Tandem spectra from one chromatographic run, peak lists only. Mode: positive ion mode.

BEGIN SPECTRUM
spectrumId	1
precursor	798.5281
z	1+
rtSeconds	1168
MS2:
798.5286 : 999
434.2303 : 119
321.1628 : 105
536.2953 : 64
781.5117 : 57
784.5377 : 50
283.2616 : 49
390.2832 : 45
620.3521 : 39
597.7755 : 30
END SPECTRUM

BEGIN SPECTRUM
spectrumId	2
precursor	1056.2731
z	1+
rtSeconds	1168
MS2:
372.1013 : 999
371.1005 : 954
356.0667 : 531
355.0688 : 488
281.0504 : 356
445.1151 : 351
1056.2673 : 351
429.0876 : 348
446.1164 : 345
357.0657 : 341
END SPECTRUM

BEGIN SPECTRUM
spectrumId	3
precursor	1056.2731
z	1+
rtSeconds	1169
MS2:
355.0696 : 999
341.0154 : 509
357.0649 : 363
356.0659 : 287
371.1023 : 209
281.0492 : 173
429.0881 : 137
223.0628 : 118
430.0880 : 105
372.1037 : 79
END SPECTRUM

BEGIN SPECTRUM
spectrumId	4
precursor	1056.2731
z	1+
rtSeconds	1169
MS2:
73.0462 : 999
281.0522 : 905
266.9992 : 669
74.0492 : 588
355.0696 : 456
356.0710 : 410
207.0292 : 326
282.0486 : 304
341.0190 : 302
267.9971 : 270
END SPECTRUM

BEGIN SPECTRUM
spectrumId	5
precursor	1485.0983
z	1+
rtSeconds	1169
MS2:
1485.0986 : 999
435.2856 : 318
762.5067 : 166
199.5519 : 153
END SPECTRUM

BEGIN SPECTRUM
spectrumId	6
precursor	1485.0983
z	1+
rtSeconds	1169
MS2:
1485.0887 : 999
564.3691 : 131
296.3286 : 114
649.4285 : 103
875.6286 : 92
961.6340 : 82
650.4281 : 64
565.3601 : 28
1050.2821 : 20
1050.2323 : 15
END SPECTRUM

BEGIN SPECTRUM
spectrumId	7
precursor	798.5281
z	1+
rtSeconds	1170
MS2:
798.5242 : 999
85.0643 : 142
135.1154 : 139
118.0666 : 88
388.2297 : 74
416.2217 : 63
554.2806 : 43
200.1067 : 37
783.6779 : 34
588.3698 : 29
END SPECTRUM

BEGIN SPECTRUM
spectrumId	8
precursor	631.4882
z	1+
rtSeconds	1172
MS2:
631.4862 : 999
236.2319 : 203
113.0963 : 172
225.1434 : 107
518.3496 : 92
413.3756 : 85
175.1450 : 39
614.5404 : 36
541.3024 : 35
340.1542 : 26
END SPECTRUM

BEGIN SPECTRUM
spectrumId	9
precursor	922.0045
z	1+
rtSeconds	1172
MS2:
922.0051 : 999
523.2678 : 110
904.6366 : 67
667.1329 : 32
END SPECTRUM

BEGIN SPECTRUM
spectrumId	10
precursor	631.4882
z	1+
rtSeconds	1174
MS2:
631.4896 : 999
255.2078 : 189
269.1189 : 97
422.1152 : 87
357.2401 : 69
516.2812 : 54
466.1877 : 30
571.1754 : 30
322.1993 : 26
549.4481 : 24
END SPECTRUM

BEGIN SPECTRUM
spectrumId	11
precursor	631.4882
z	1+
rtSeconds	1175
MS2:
631.4916 : 999
241.1922 : 169
591.4261 : 126
222.1485 : 125
376.3317 : 122
213.0620 : 94
590.4276 : 90
529.3447 : 77
334.2455 : 53
117.0868 : 48
END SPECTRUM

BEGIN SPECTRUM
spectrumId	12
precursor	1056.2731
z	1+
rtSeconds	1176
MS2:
371.1003 : 999
355.0692 : 613
445.1159 : 556
281.0501 : 414
372.0987 : 354
446.1158 : 279
429.0857 : 261
373.0998 : 251
356.0769 : 178
519.1412 : 118
END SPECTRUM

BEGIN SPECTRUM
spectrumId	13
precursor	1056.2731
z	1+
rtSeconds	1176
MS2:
355.0686 : 999
356.0674 : 816
371.0995 : 554
341.0158 : 518
281.0484 : 362
372.0966 : 345
343.0114 : 273
430.0912 : 260
429.0859 : 259
431.0844 : 238
END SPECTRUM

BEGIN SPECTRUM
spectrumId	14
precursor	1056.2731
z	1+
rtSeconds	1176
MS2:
73.0463 : 999
266.9979 : 704
281.0473 : 670
341.0172 : 639
207.0287 : 605
355.0685 : 561
147.0636 : 348
58.0649 : 229
282.0431 : 215
223.0618 : 182
END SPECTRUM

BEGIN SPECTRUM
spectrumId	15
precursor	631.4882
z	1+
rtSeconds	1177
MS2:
631.4904 : 999
522.9486 : 195
521.3055 : 168
133.0842 : 161
269.1534 : 133
99.0796 : 101
519.3070 : 71
355.2199 : 39
END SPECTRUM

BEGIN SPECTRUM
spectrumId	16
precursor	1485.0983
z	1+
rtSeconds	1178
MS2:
1485.0970 : 999
1047.6995 : 98
631.4020 : 75
222.1496 : 54
END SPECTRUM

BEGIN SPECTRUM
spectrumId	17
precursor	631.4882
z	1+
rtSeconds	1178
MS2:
631.4888 : 999
117.0895 : 141
541.4031 : 91
570.3120 : 54
546.3469 : 53
452.8150 : 52
617.3976 : 39
411.7943 : 36
614.5600 : 36
503.3015 : 33
END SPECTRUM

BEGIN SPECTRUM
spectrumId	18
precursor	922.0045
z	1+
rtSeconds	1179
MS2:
922.0042 : 999
907.6091 : 345
873.5939 : 244
640.2903 : 212
802.4969 : 194
373.1749 : 154
653.1102 : 154
667.1320 : 135
843.5512 : 96
903.6127 : 83
END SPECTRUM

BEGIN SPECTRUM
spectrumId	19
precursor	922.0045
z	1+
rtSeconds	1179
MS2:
922.0064 : 999
635.7242 : 256
91.0533 : 246
182.1509 : 194
385.1131 : 128
309.2802 : 87
694.4856 : 56
355.0741 : 51
638.3596 : 41
END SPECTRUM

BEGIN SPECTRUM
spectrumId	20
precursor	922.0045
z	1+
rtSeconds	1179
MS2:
921.9943 : 999
320.9156 : 923
237.0782 : 805
906.5822 : 721
73.0447 : 589
435.3360 : 569
149.9464 : 482
452.3441 : 370
299.9279 : 330
321.9227 : 313
END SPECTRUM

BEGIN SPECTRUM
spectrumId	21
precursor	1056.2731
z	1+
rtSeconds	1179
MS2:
371.1001 : 999
445.1234 : 252
355.0714 : 215
373.0993 : 186
1056.2729 : 177
998.6674 : 123
446.1177 : 120
281.0497 : 118
372.1018 : 109
283.0461 : 63
END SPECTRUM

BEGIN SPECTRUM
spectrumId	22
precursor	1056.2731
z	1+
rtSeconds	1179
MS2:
355.0687 : 999
356.0679 : 439
281.0493 : 378
371.0988 : 360
73.0453 : 331
429.0880 : 295
341.0169 : 288
430.0893 : 271
357.0700 : 143
223.0627 : 114
END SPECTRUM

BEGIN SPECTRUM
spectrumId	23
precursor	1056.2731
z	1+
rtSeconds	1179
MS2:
355.0672 : 999
281.0498 : 964
73.0462 : 956
341.0192 : 727
147.0662 : 610
221.0845 : 423
356.0684 : 395
266.9991 : 359
268.0033 : 340
342.0135 : 230
END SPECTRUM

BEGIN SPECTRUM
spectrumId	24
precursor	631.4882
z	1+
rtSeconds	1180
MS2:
631.4886 : 999
301.2110 : 134
546.3494 : 89
209.0741 : 89
385.2367 : 87
414.3731 : 65
337.2797 : 65
222.1444 : 58
530.2452 : 54
313.2099 : 53
END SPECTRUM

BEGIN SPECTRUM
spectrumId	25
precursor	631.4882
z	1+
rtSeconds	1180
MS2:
631.4875 : 999
95.0845 : 567
71.0833 : 443
205.1226 : 314
335.2536 : 251
313.2722 : 236
73.0444 : 229
403.2085 : 225
296.3290 : 198
453.4075 : 197
END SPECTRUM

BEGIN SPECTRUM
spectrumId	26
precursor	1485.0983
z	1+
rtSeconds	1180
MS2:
1485.0990 : 999
1457.1216 : 76
762.5034 : 73
END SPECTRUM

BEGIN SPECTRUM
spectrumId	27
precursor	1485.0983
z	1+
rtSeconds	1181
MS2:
1485.0959 : 999
631.4022 : 249
632.4063 : 184
726.3588 : 109
586.2482 : 92
1470.6433 : 77
763.4973 : 65
604.3588 : 53
1228.9401 : 48
649.4285 : 46
END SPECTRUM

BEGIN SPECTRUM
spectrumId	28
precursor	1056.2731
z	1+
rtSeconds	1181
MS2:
355.0688 : 999
356.0671 : 698
341.0159 : 425
266.9974 : 405
87.0434 : 147
342.0168 : 147
430.0883 : 143
281.0510 : 141
371.1008 : 134
372.1007 : 121
END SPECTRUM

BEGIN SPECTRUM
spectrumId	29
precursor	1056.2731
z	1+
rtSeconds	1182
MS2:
371.0975 : 999
373.0964 : 542
355.0672 : 410
542.2295 : 385
281.0535 : 285
445.1151 : 273
372.0929 : 226
356.0674 : 220
1056.2649 : 218
448.1104 : 218
END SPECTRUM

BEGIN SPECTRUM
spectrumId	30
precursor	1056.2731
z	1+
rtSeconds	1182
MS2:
355.0688 : 999
429.0882 : 405
341.0174 : 333
356.0710 : 195
223.0621 : 190
342.0135 : 181
281.0493 : 180
371.0999 : 179
283.0472 : 160
73.0460 : 137
END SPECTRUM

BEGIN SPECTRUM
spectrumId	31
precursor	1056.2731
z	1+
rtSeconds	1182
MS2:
281.0497 : 999
355.0681 : 803
73.0463 : 781
341.0161 : 719
207.0318 : 494
266.9981 : 448
356.0714 : 400
268.9936 : 396
147.0647 : 328
357.0687 : 287
END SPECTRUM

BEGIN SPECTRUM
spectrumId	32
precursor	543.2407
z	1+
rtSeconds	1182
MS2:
543.2436 : 999
230.1988 : 309
415.1726 : 231
350.1232 : 138
384.2882 : 46
END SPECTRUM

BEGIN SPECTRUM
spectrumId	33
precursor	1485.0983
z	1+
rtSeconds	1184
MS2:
1485.0981 : 999
222.1456 : 164
296.3344 : 98
435.2796 : 86
649.4108 : 75
1048.3458 : 49
650.4403 : 40
1080.4264 : 39
1130.8157 : 32
631.4100 : 31
END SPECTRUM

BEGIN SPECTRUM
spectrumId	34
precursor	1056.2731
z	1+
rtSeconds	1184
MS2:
355.0694 : 999
371.0999 : 807
372.0974 : 366
341.0166 : 343
281.0494 : 323
356.0678 : 307
357.0691 : 300
342.0175 : 270
223.0635 : 249
282.0479 : 227
END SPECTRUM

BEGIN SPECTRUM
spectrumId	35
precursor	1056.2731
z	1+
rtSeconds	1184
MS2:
73.0463 : 999
341.0182 : 537
355.0689 : 436
147.0630 : 364
281.0495 : 258
356.0678 : 219
266.9996 : 214
267.9973 : 140
282.0519 : 134
342.0168 : 134
END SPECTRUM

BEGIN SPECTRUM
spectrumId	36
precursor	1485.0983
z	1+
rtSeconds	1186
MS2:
1485.1013 : 999
565.3627 : 73
564.3607 : 57
602.3359 : 56
631.3993 : 27
875.5793 : 12
END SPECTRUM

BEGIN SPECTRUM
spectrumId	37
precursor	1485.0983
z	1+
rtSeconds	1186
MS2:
1485.0983 : 999
649.4193 : 156
762.5069 : 145
1045.6914 : 137
876.5764 : 124
631.4009 : 122
650.4203 : 113
529.3426 : 109
222.1460 : 107
961.6440 : 74
END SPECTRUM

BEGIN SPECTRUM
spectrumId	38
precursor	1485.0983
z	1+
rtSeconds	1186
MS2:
631.4069 : 999
1485.1027 : 820
649.4141 : 714
632.4113 : 564
960.6302 : 484
875.5896 : 402
961.6344 : 401
222.1450 : 372
564.3583 : 298
762.5045 : 288
END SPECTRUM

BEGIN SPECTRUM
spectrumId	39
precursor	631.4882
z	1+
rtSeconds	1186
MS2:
631.4925 : 999
212.1081 : 150
215.1002 : 78
455.3400 : 71
118.1342 : 13
END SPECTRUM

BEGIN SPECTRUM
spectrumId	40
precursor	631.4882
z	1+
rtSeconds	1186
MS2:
313.2719 : 999
631.4883 : 649
177.0875 : 614
441.3712 : 599
361.1601 : 439
57.0685 : 439
218.1590 : 401
301.2177 : 326
629.9208 : 320
195.0634 : 317
END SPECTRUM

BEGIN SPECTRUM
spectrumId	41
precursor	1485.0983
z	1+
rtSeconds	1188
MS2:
1485.0950 : 999
610.4960 : 130
631.3995 : 53
1115.6296 : 15
END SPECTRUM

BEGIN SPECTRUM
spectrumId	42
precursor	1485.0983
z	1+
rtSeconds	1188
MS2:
1485.1012 : 999
649.4110 : 166
1048.7076 : 150
631.4047 : 149
961.6326 : 142
241.1068 : 88
474.2908 : 88
194.1503 : 80
598.3155 : 65
565.3683 : 59
END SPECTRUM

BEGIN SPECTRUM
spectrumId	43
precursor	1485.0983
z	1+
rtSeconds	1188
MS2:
960.6370 : 999
631.4029 : 945
763.4965 : 847
649.4132 : 820
875.5793 : 784
876.5968 : 729
1485.1000 : 708
961.6473 : 679
85.0278 : 656
546.3475 : 614
END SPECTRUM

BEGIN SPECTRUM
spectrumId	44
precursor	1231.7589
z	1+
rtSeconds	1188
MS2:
1231.7600 : 999
1223.6895 : 118
545.3140 : 22
1224.3610 : 20
END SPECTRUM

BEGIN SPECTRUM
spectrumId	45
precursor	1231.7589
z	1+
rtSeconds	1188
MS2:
1231.7554 : 999
241.1030 : 265
543.2471 : 260
673.8116 : 57
953.8245 : 19
END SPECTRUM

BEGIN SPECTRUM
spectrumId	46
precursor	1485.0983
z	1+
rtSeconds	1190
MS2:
631.3997 : 999
875.5813 : 855
649.4211 : 728
222.1500 : 597
960.6326 : 511
1485.0948 : 490
564.3548 : 400
961.6369 : 399
762.4979 : 356
1468.0726 : 230
END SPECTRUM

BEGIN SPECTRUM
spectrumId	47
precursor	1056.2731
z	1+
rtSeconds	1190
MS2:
355.0682 : 999
371.0999 : 340
341.0168 : 337
356.0654 : 330
357.0668 : 316
429.0875 : 265
372.0991 : 215
282.0483 : 186
147.0645 : 156
281.0503 : 148
END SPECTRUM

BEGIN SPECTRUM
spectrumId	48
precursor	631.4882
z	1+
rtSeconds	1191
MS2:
306.2762 : 999
73.0745 : 825
564.4681 : 670
251.1383 : 623
631.4832 : 593
541.4713 : 586
222.1131 : 521
530.3569 : 412
178.0682 : 362
145.0645 : 343
END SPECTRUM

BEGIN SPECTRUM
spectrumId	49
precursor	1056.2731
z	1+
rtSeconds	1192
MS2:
355.0701 : 999
356.0711 : 462
429.0852 : 337
357.0681 : 296
358.0639 : 244
371.1004 : 242
281.0504 : 234
221.0843 : 232
341.0172 : 198
446.1190 : 196
END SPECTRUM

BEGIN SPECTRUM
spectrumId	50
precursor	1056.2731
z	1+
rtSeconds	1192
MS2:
73.0466 : 999
281.0500 : 698
266.9975 : 686
355.0696 : 520
342.0197 : 286
341.0188 : 284
147.0658 : 193
207.0333 : 182
356.0661 : 153
225.0558 : 138
END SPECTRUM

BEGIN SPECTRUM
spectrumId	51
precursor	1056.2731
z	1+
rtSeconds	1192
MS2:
371.1007 : 999
372.0994 : 851
355.0667 : 665
1056.2700 : 349
445.1213 : 287
356.0655 : 247
446.1198 : 240
281.0475 : 203
520.1327 : 186
373.0949 : 175
END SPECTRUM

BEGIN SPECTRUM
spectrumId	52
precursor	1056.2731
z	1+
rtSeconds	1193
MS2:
355.0690 : 999
371.1005 : 570
341.0167 : 567
356.0685 : 488
430.0914 : 390
73.0457 : 355
429.0880 : 279
372.1003 : 241
297.0774 : 220
223.0622 : 210
END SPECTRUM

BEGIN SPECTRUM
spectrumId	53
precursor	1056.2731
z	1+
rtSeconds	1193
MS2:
73.0466 : 999
355.0692 : 364
266.9981 : 280
341.0176 : 187
281.0499 : 177
223.0608 : 113
147.0633 : 73
267.9959 : 69
282.0488 : 63
356.0685 : 59
END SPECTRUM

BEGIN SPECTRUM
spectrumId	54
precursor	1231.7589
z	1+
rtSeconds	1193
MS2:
1231.7601 : 999
1175.5887 : 75
END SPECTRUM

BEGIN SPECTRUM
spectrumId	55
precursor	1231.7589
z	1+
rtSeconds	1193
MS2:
1231.7684 : 999
620.3520 : 380
1011.6222 : 255
536.2953 : 123
953.5582 : 118
1015.6155 : 66
1177.6846 : 48
762.4896 : 44
369.2004 : 35
790.4730 : 35
END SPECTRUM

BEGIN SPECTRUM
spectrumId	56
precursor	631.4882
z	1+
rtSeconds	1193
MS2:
631.4858 : 999
71.0857 : 334
339.3491 : 178
616.4288 : 133
233.1807 : 61
272.1777 : 36
560.3311 : 34
END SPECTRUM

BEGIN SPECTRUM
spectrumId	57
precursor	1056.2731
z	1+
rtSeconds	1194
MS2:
371.0998 : 999
445.1189 : 729
356.0666 : 200
372.1014 : 185
355.0669 : 179
429.0931 : 156
1056.2751 : 143
281.0522 : 130
373.0935 : 113
446.1194 : 108
END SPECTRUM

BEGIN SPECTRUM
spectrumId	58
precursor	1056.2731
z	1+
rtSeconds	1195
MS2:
355.0680 : 999
281.0494 : 674
429.0891 : 652
356.0684 : 435
341.0170 : 389
223.0630 : 317
73.0464 : 263
343.0163 : 245
357.0694 : 209
266.9974 : 192
END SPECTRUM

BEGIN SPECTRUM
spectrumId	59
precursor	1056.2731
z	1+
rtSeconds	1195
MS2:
73.0468 : 999
266.9985 : 782
281.0501 : 679
341.0168 : 530
355.0670 : 516
356.0686 : 390
342.0165 : 330
357.0684 : 319
267.9970 : 254
223.0631 : 249
END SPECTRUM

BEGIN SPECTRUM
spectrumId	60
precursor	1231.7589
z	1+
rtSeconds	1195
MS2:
1231.7528 : 999
866.6080 : 237
1198.2495 : 195
END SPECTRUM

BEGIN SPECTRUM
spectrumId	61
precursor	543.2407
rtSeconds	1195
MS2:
543.2422 : 999
101.0571 : 372
295.1567 : 199
278.2032 : 118
453.4428 : 65
526.2191 : 51
415.1862 : 49
529.4848 : 45
414.8324 : 27
END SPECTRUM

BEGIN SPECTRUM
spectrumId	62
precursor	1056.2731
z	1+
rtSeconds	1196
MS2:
355.0698 : 999
281.0506 : 394
429.0847 : 349
356.0697 : 315
371.1011 : 269
341.0141 : 190
372.0999 : 172
283.0464 : 130
297.0812 : 118
223.0634 : 110
END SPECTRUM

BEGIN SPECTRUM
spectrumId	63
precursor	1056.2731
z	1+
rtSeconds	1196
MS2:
73.0468 : 999
341.0179 : 781
266.9974 : 676
281.0490 : 655
355.0715 : 519
267.9972 : 214
343.0204 : 198
342.0170 : 192
259.1691 : 188
356.0684 : 184
END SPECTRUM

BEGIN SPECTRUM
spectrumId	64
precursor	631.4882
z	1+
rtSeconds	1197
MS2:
631.4887 : 999
244.2025 : 293
614.6188 : 195
211.1077 : 181
562.3126 : 165
73.0626 : 162
497.7278 : 150
283.2499 : 134
351.2101 : 104
279.2286 : 85
END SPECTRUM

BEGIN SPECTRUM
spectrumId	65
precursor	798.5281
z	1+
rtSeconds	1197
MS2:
798.5262 : 999
416.2195 : 53
221.0843 : 53
300.1329 : 44
326.1471 : 32
182.0599 : 28
341.3039 : 22
603.4006 : 22
553.3174 : 19
398.2053 : 18
END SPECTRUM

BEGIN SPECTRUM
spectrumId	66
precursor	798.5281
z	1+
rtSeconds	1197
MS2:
798.5261 : 999
416.2213 : 561
434.2333 : 415
264.1361 : 378
398.2093 : 351
305.1698 : 346
130.0626 : 327
362.1772 : 308
316.1645 : 284
111.1158 : 280
END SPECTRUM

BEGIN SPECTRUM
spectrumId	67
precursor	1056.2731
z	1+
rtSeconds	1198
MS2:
355.0691 : 999
341.0163 : 331
356.0736 : 301
223.0594 : 256
371.1004 : 237
429.0905 : 232
431.0870 : 232
281.0492 : 225
357.0683 : 216
372.1010 : 210
END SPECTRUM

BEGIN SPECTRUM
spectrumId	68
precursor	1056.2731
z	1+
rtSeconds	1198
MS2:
73.0462 : 999
266.9990 : 815
355.0668 : 566
281.0491 : 441
223.0616 : 430
341.0156 : 401
207.0302 : 239
147.0636 : 188
342.0193 : 187
356.0660 : 157
END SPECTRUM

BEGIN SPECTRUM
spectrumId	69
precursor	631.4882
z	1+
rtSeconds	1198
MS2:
631.4852 : 999
296.8252 : 122
614.5510 : 88
241.1235 : 80
337.2776 : 77
572.5385 : 74
370.3448 : 72
181.9001 : 49
435.2910 : 39
END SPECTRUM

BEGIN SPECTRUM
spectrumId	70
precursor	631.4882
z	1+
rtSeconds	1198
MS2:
631.4830 : 999
313.2717 : 750
109.0989 : 723
260.1041 : 713
351.3149 : 590
503.3828 : 537
386.2055 : 530
149.1344 : 427
375.2411 : 421
369.2947 : 350
END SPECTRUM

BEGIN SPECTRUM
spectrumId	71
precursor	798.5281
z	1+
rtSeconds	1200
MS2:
798.5309 : 999
780.5405 : 113
518.2891 : 65
398.2071 : 50
416.2135 : 40
415.0375 : 33
339.1930 : 24
344.1615 : 24
144.0979 : 24
318.1823 : 21
END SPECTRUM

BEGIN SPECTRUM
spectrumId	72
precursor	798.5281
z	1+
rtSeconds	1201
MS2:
798.5286 : 999
434.2279 : 128
159.1348 : 81
158.0574 : 71
86.0671 : 56
532.3775 : 50
735.4626 : 49
536.3063 : 48
265.1386 : 43
250.1576 : 39
END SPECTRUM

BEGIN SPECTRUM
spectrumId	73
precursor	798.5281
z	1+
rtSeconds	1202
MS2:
146.0584 : 999
85.0635 : 836
165.0920 : 805
91.0539 : 779
370.2129 : 734
81.0704 : 693
283.1338 : 633
364.1885 : 622
130.0656 : 619
302.1486 : 612
END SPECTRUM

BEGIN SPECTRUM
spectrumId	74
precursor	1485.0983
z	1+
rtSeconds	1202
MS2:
650.4186 : 999
1485.1039 : 987
762.4979 : 932
649.4194 : 927
875.5867 : 912
631.4074 : 843
763.4986 : 579
632.4065 : 542
876.5839 : 450
111.0781 : 435
END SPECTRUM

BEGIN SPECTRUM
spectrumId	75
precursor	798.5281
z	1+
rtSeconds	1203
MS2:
798.5281 : 999
416.2141 : 78
536.2986 : 67
608.4113 : 65
97.0653 : 65
110.1023 : 64
782.0174 : 62
242.1162 : 58
304.1801 : 48
754.3273 : 47
END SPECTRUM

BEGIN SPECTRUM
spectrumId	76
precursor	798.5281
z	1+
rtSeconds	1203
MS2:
536.2930 : 999
798.5312 : 772
55.0537 : 744
260.1429 : 681
304.1730 : 674
253.1540 : 590
305.1704 : 530
346.1784 : 515
370.2094 : 476
207.1386 : 424
END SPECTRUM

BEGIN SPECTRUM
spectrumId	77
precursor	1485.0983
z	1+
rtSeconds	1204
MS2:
1485.0978 : 999
194.1518 : 122
1440.4689 : 66
962.4760 : 56
960.6367 : 31
631.4099 : 16
END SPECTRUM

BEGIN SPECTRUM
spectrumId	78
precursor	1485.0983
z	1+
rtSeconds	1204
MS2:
631.4016 : 999
1485.0967 : 836
649.4153 : 599
762.4930 : 475
222.1482 : 437
650.4150 : 432
960.6311 : 364
961.6343 : 334
876.5852 : 316
194.1518 : 304
END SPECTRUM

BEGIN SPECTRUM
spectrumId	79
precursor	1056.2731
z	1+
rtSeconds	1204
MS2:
73.0468 : 999
281.0503 : 420
266.9982 : 380
341.0166 : 327
147.0659 : 289
355.0672 : 244
282.0529 : 236
357.0690 : 172
356.0657 : 133
221.0809 : 103
END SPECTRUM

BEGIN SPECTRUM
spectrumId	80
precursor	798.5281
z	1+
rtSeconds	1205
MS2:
798.5306 : 999
478.6880 : 134
620.3522 : 85
269.0907 : 65
629.0751 : 62
128.0484 : 52
382.1828 : 39
184.0721 : 31
451.3595 : 24
577.2875 : 22
END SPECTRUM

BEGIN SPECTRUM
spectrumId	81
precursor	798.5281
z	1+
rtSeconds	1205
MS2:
798.5259 : 999
537.2942 : 328
416.2149 : 326
350.1727 : 248
139.1094 : 205
106.0639 : 200
248.1414 : 188
246.1284 : 185
205.0978 : 170
184.0709 : 165
END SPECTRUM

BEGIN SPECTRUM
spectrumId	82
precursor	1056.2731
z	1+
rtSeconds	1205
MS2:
73.0470 : 999
355.0677 : 487
281.0509 : 479
341.0159 : 416
266.9979 : 391
342.0177 : 192
283.0469 : 134
356.0680 : 134
147.0649 : 122
207.0285 : 104
END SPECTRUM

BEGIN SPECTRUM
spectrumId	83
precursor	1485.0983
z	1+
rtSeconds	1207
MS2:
1485.0997 : 999
1046.6927 : 63
525.4774 : 46
960.6431 : 34
END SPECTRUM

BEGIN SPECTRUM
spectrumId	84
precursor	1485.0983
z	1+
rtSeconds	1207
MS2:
1485.0934 : 999
223.1508 : 128
650.4240 : 119
631.4055 : 107
649.4120 : 89
960.6429 : 86
111.0798 : 83
608.3749 : 51
1076.6178 : 48
742.8602 : 48
END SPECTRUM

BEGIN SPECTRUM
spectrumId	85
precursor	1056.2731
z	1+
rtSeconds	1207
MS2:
355.0685 : 999
429.0869 : 778
341.0169 : 673
356.0696 : 478
73.0465 : 406
357.0650 : 390
372.0993 : 270
371.1006 : 238
223.0603 : 238
266.9992 : 195
END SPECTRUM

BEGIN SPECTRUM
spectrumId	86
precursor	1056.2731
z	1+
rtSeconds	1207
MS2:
73.0470 : 999
355.0677 : 591
341.0161 : 458
266.9986 : 365
281.0497 : 254
207.0297 : 222
282.0511 : 219
356.0705 : 151
342.0161 : 145
223.0618 : 118
END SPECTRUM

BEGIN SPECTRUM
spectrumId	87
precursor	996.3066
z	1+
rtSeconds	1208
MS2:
73.0468 : 999
341.0172 : 555
355.0699 : 517
207.0290 : 410
266.9963 : 391
281.0531 : 379
342.0177 : 374
147.0625 : 372
268.0007 : 364
343.0111 : 307
END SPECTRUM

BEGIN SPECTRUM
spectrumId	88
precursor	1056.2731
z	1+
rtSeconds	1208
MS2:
355.0670 : 999
429.0874 : 437
356.0716 : 407
281.0499 : 403
341.0159 : 258
371.0981 : 246
342.0166 : 160
357.0693 : 136
266.9984 : 135
372.0988 : 119
END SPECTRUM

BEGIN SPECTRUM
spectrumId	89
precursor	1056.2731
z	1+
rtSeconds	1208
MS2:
73.0466 : 999
355.0680 : 589
266.9969 : 417
281.0499 : 410
341.0158 : 381
147.0641 : 207
223.0630 : 172
343.0161 : 158
74.0493 : 118
75.0425 : 108
END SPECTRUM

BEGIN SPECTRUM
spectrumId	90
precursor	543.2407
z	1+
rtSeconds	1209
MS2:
543.2427 : 999
74.0967 : 156
410.3223 : 123
498.2769 : 119
355.3190 : 119
456.3566 : 53
530.2447 : 39
459.3612 : 26
230.1184 : 24
END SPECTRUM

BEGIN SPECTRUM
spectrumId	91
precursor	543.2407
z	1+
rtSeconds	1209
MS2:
415.1802 : 999
261.1067 : 539
397.1695 : 461
487.2937 : 451
167.0504 : 436
543.2386 : 386
155.0776 : 317
498.2225 : 270
245.1290 : 236
123.0531 : 235
END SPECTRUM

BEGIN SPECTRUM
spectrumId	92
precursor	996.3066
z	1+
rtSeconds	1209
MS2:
371.0966 : 999
281.0501 : 466
335.1953 : 409
372.1033 : 274
446.1198 : 268
356.0704 : 267
445.1203 : 203
956.1143 : 189
429.0876 : 179
521.1383 : 170
END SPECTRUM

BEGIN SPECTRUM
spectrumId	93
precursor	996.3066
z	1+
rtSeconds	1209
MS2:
355.0680 : 999
356.0668 : 812
341.0121 : 527
161.0954 : 414
429.0832 : 358
266.9970 : 342
73.0468 : 293
149.0455 : 273
342.0160 : 263
282.0483 : 239
END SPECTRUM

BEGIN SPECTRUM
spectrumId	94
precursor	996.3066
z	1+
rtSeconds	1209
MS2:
73.0466 : 999
266.9988 : 961
355.0666 : 801
282.0518 : 636
147.0639 : 593
341.0178 : 536
344.0120 : 383
283.0460 : 351
326.9627 : 303
281.0501 : 299
END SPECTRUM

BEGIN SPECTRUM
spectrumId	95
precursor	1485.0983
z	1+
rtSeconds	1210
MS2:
1485.1019 : 999
422.4045 : 97
1425.9558 : 64
649.4019 : 55
960.6314 : 53
1046.6890 : 51
631.4012 : 25
1483.2507 : 19
762.4990 : 16
650.4163 : 12
END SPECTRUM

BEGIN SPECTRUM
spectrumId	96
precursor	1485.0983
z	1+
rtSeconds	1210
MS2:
1485.0986 : 999
875.5878 : 206
546.3627 : 123
962.6329 : 121
1047.6935 : 115
312.2214 : 105
155.0663 : 80
960.6318 : 77
194.1549 : 76
762.5032 : 67
END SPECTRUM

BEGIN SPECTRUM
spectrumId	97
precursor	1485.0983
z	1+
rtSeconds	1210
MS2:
649.4137 : 999
631.4073 : 892
222.1455 : 578
632.4041 : 549
961.6351 : 537
194.1544 : 507
762.4944 : 485
1485.0950 : 457
546.3532 : 407
633.4114 : 267
END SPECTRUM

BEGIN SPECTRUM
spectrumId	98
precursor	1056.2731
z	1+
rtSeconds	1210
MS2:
73.0466 : 999
341.0171 : 957
266.9984 : 593
281.0497 : 568
355.0692 : 493
147.0635 : 322
342.0173 : 312
356.0681 : 279
207.0318 : 231
148.0642 : 206
END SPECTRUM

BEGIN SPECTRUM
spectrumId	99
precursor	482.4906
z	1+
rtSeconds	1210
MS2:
482.4964 : 999
464.4782 : 960
314.3424 : 819
296.3318 : 643
465.4834 : 531
466.4863 : 476
448.4195 : 260
84.0882 : 251
441.8010 : 247
231.1264 : 214
END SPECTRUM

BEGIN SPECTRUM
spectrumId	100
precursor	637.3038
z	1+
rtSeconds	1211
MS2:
637.2955 : 999
581.2355 : 533
147.0637 : 365
583.2495 : 354
582.2449 : 342
293.1485 : 243
145.1013 : 226
242.9215 : 199
603.4102 : 162
620.2911 : 145
END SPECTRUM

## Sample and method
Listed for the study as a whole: Tolypocladium inflatum, Tolypocladium geodes, Tolypocladium cylindrosporum, Tolypocladium tundrense
MS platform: 6545 Q-TOF LC/MS
Preparation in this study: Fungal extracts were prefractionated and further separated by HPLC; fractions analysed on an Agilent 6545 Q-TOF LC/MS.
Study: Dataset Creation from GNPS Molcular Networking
